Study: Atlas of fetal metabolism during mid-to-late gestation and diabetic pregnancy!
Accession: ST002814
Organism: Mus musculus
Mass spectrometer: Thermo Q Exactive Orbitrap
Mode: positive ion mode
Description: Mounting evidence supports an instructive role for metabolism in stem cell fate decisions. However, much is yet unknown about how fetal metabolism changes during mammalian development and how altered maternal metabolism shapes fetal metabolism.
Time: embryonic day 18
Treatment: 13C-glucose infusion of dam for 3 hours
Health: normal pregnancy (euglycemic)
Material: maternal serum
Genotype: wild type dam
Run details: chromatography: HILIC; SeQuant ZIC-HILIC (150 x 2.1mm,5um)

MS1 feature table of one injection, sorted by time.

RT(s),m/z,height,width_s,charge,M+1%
275,455.186,8.6e4,19,-,-
275,145.049,8.5e4,38,-,-
275,321.041,7.8e4,28,-,-
275,144.106,7.4e4,31,-,-
275,121.107,7.4e4,35,-,-
275,121.076,6.7e4,13,-,-
275,197.053,6.4e4,35,-,-
275,261.120,6.2e4,57,-,-
275,144.124,5.8e4,19,-,-
275,439.184,5.1e4,25,-,-
275,430.153,5.0e4,28,-,-
275,241.079,4.9e4,29,-,-
275,445.163,4.6e4,66,-,-
275,136.075,3.7e4,22,-,-
275,161.092,3.2e4,29,-,-
275,133.079,2.7e4,93,-,-
278,205.120,1.8e5,32,-,-
278,132.108,1.5e5,38,-,-
278,102.066,1.2e5,35,-,-
278,267.133,6.2e4,38,-,-
278,263.196,5.9e4,35,-,-
278,176.065,4.0e4,28,-,-
278,120.076,3.1e4,69,-,-
278,444.268,2.9e4,35,-,-
278,100.112,2.7e4,121,-,-
281,370.232,3.0e5,41,1,17
281,204.202,1.8e5,44,-,-
281,122.069,1.6e5,25,-,-
281,85.028,1.4e5,19,-,-
281,204.109,1.3e5,25,1,22
281,201.195,9.7e4,25,-,-
281,121.058,8.4e4,22,-,-
281,121.067,6.6e4,25,-,-
281,127.123,4.9e4,12,-,-
281,350.191,3.7e4,29,-,-
281,179.004,3.2e4,19,-,-
281,413.139,3.2e4,41,-,-
281,121.108,3.1e4,25,-,-
281,302.206,2.9e4,32,-,-
281,220.100,2.4e4,25,-,-
281,398.021,2.3e4,25,-,-
281,345.175,2.2e4,12,-,-
281,320.044,2.1e4,25,-,-
284,118.081,3.1e5,28,-,-
284,219.097,8.5e4,35,-,-
284,334.092,8.2e4,28,-,-
284,204.107,7.7e4,32,-,-
284,399.018,7.0e4,35,-,-
284,306.165,5.7e4,38,-,-
284,152.070,5.5e4,44,-,-
284,164.091,5.0e4,80,-,-
284,154.083,3.5e4,22,-,-
284,106.086,3.0e4,85,-,-
284,416.259,2.9e4,22,-,-
284,222.107,2.9e4,25,-,-
284,768.395,2.9e4,16,-,-
284,341.173,2.7e4,19,-,-
284,372.248,2.6e4,16,-,-
284,83.061,1.9e4,31,-,-
284,84.081,1.8e4,35,-,-
287,209.068,6.7e4,66,-,-
287,193.154,6.1e4,19,-,-
287,174.112,6.0e4,52,-,-
287,176.139,3.7e4,31,-,-
287,319.053,3.5e4,19,-,-
287,199.090,3.0e4,22,-,-
287,86.105,2.6e4,38,-,-
287,192.167,2.1e4,32,-,-
287,316.294,1.9e4,28,-,-
290,132.098,2.5e5,19,-,-
290,747.269,1.2e5,35,1,44
290,235.164,1.1e5,25,-,-
290,514.310,6.9e4,38,-,-
290,133.133,5.6e4,22,-,-
290,321.200,4.9e4,16,-,-
290,340.112,4.0e4,28,-,-
290,190.082,3.9e4,34,-,-
290,274.175,2.3e4,47,-,-
294,320.180,2.7e5,25,1,29
294,211.068,2.4e5,28,-,-
294,312.110,1.5e5,41,1,30
294,150.051,1.5e5,19,-,-
294,172.040,8.0e4,16,-,-
294,212.072,7.6e4,22,-,-
294,339.140,4.5e4,25,-,-
294,308.140,2.9e4,19,-,-
294,316.174,2.3e4,28,-,-
294,354.284,2.3e4,22,-,-
297,104.053,2.7e5,28,-,-
297,361.145,2.3e5,37,-,-
297,676.207,2.0e5,40,1,43
297,146.059,1.9e5,10,-,-
297,118.092,1.9e5,31,-,-
297,118.077,1.9e5,19,-,-
297,118.093,1.3e5,28,-,-
297,338.137,1.1e5,25,-,-
297,388.189,6.1e4,28,-,-
297,204.104,5.4e4,19,-,-
297,102.055,4.8e4,43,-,-
297,765.224,4.5e4,19,1,54
297,302.120,3.9e4,22,-,-
297,174.123,2.8e4,19,-,-
300,118.121,3.7e5,19,-,-
300,118.103,2.9e5,19,-,-
300,118.068,2.4e5,22,-,-
300,150.037,1.9e5,16,-,-
300,150.052,1.6e5,28,-,-
300,130.050,1.3e5,40,-,-
300,150.063,1.0e5,31,-,-
300,354.147,9.9e4,22,-,-
300,118.105,9.1e4,22,-,-
300,205.085,8.8e4,18,-,-
300,118.097,8.6e4,25,-,-
300,151.055,7.3e4,31,-,-
300,192.097,7.0e4,34,-,-
300,336.191,3.8e4,22,-,-
300,391.283,3.8e4,276,-,-
300,416.027,2.6e4,22,-,-
303,150.009,2.1e5,25,-,-
303,118.095,1.8e5,25,-,-
303,132.081,1.5e5,27,-,-
303,150.053,1.3e5,15,-,-
303,431.167,1.3e5,12,-,-
303,249.060,6.4e4,15,-,-
303,150.032,6.3e4,22,-,-
303,150.046,5.2e4,15,-,-
303,188.097,4.0e4,30,-,-
303,206.066,3.6e4,106,-,-
303,319.114,3.5e4,28,-,-
303,155.045,3.4e4,28,-,-
306,119.083,1.9e5,21,1,10
306,393.176,1.5e5,18,1,38
306,205.065,1.4e5,27,-,-
306,205.018,1.3e5,24,-,-
306,170.060,1.3e5,27,-,-
306,150.079,1.0e5,34,-,-
306,152.047,9.3e4,324,-,-
306,134.076,9.2e4,27,-,-
306,375.201,8.7e4,18,-,-
306,308.159,7.2e4,21,-,-
306,276.079,6.6e4,46,-,-
306,172.060,6.6e4,37,-,-
306,443.227,6.1e4,24,-,-
306,188.001,6.0e4,24,-,-
306,263.159,5.4e4,18,-,-
306,820.263,5.4e4,18,-,-
306,150.071,5.1e4,21,-,-
306,176.128,4.8e4,40,-,-
306,205.055,3.5e4,21,-,-
306,101.071,3.2e4,208,-,-
306,180.159,3.1e4,109,-,-
306,278.170,2.5e4,12,-,-
306,74.024,2.2e4,22,-,-
306,363.140,2.1e4,18,-,-
309,144.080,3.0e5,27,1,11
309,159.091,1.8e5,27,-,-
309,118.065,1.5e5,27,-,-
309,136.042,1.2e5,21,-,-
309,286.158,1.0e5,34,-,-
309,134.133,9.5e4,36,-,-
309,206.094,9.3e4,27,-,-
309,327.007,6.4e4,58,-,-
309,143.072,4.9e4,21,-,-
309,130.064,4.8e4,21,-,-
309,427.122,3.6e4,12,-,-
309,219.116,3.4e4,18,-,-
309,138.011,3.0e4,21,-,-
309,160.075,2.9e4,27,-,-
309,228.232,2.1e4,61,-,-
312,116.107,2.1e5,30,-,-
312,315.157,1.8e5,138,-,-
312,280.138,1.7e5,37,1,26
312,162.112,1.7e5,33,-,-
312,119.016,1.2e5,27,-,-
312,213.123,1.1e5,77,-,-
312,212.103,1.1e5,40,-,-
312,173.128,8.7e4,31,-,-
312,329.094,6.3e4,15,-,-
312,188.042,5.7e4,27,-,-
312,426.185,5.3e4,15,-,-
312,188.140,4.6e4,24,-,-
312,353.190,4.3e4,12,-,-
312,98.097,4.2e4,24,-,-
312,121.039,4.0e4,21,-,-
312,342.201,2.7e4,18,-,-
312,117.056,2.6e4,12,-,-
312,182.081,2.3e4,37,-,-
315,132.065,3.5e5,27,-,-
315,114.055,3.2e5,27,-,-
315,483.118,1.4e5,18,-,-
315,218.113,1.2e5,27,-,-
315,212.082,1.0e5,52,-,-
315,129.066,9.5e4,27,-,-
315,205.106,8.8e4,21,-,-
315,199.063,8.1e4,27,-,-
315,367.150,7.9e4,24,-,-
315,134.135,7.7e4,27,-,-
315,410.122,7.7e4,18,-,-
315,509.114,6.4e4,18,-,-
315,428.079,6.1e4,12,-,-
